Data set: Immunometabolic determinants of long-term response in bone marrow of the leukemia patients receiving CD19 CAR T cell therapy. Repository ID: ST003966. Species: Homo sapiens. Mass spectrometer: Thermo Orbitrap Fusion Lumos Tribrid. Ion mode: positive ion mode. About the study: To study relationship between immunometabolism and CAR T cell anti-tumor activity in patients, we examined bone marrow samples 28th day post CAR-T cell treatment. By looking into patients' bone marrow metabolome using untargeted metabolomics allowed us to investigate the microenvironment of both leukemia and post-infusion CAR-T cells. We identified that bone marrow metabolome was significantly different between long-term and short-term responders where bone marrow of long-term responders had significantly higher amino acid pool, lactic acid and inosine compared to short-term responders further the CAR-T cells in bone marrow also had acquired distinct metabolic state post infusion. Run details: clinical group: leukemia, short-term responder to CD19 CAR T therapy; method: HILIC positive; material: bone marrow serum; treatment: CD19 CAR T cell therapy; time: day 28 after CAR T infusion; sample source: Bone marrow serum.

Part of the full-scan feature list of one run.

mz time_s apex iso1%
470.351 60 9.9e6 61
550.406 60 9.5e6 53
500.378 60 7.2e6 -
127.067 60 7.0e6 -
398.311 60 5.7e6 23
581.239 60 4.1e6 -
127.035 60 4.1e6 -
660.489 60 4.0e6 -
181.159 60 3.4e6 -
87.530 60 2.6e6 -
762.557 60 2.5e6 -
400.077 61 6.9e8 18
224.063 61 5.6e7 11
415.212 61 4.3e7 26
492.364 61 1.9e7 49
432.238 61 1.6e7 29
521.385 61 1.5e7 58
572.418 61 1.0e7 -
441.330 61 6.8e6 -
119.086 61 6.1e6 -
623.452 61 5.8e6 59
602.447 61 5.6e6 -
601.440 61 5.0e6 -
704.515 61 4.0e6 -
178.287 61 3.1e6 -
454.114 61 2.6e6 -
135.080 61 1.9e6 -
240.181 62 8.5e7 -
281.248 62 4.0e7 22
299.258 62 3.3e7 20
514.377 62 2.7e7 59
279.232 62 2.5e7 21
485.356 62 2.3e7 -
565.411 62 2.2e7 52
543.398 62 1.9e7 50
463.343 62 1.8e7 47
263.237 62 1.8e7 16
253.253 62 9.3e6 22
442.337 62 8.3e6 -
384.295 62 7.0e6 -
245.226 62 6.2e6 -
559.472 62 4.5e6 -
575.467 62 4.3e6 -
579.498 62 4.1e6 38
91.054 62 3.9e6 -
228.196 62 3.6e6 -
95.085 62 3.2e6 -
505.425 62 2.4e6 -
495.404 62 2.4e6 -
507.369 62 2.7e7 -
529.382 62 1.6e7 -
577.482 62 1.3e7 36
469.388 62 1.2e7 -
435.347 62 5.9e6 -
277.216 62 5.3e6 -
405.373 62 5.3e6 26
251.201 62 4.4e6 -
449.362 62 3.7e6 -
433.368 62 3.3e6 -
118.065 62 3.2e6 -
403.357 62 3.2e6 -
447.347 62 3.0e6 -
295.227 62 2.9e6 -
431.352 62 2.9e6 -
81.070 62 2.5e6 -
740.525 62 2.0e6 -
223.169 62 1.9e6 -
521.420 63 5.0e6 33
414.306 63 2.7e6 -
758.569 63 9.8e7 44
782.569 63 6.0e7 49
784.584 63 4.6e7 48
226.079 63 3.8e7 11
786.599 63 2.3e7 43
794.605 63 4.4e6 -
768.590 63 4.1e6 39
400.290 63 2.3e6 -
444.317 63 2.2e6 -
502.359 63 2.0e6 -
86.096 64 1.6e7 11
756.553 64 6.5e6 46
780.553 64 6.1e6 -
732.554 64 4.9e6 -
235.181 64 2.4e9 15
178.290 64 6.2e6 -
703.574 66 1.0e7 47
701.559 66 9.4e6 41
729.590 66 2.4e6 35
75.044 66 8.1e6 -
74.060 66 7.0e6 -
426.358 67 4.4e6 27
675.543 67 3.5e6 39
127.095 68 5.6e6 -
424.342 68 2.9e6 30
400.342 68 2.5e6 32
480.345 71 2.2e6 31
74.096 71 2.0e6 -
524.371 71 7.2e7 28
522.355 71 4.1e7 30
366.117 71 2.5e7 16
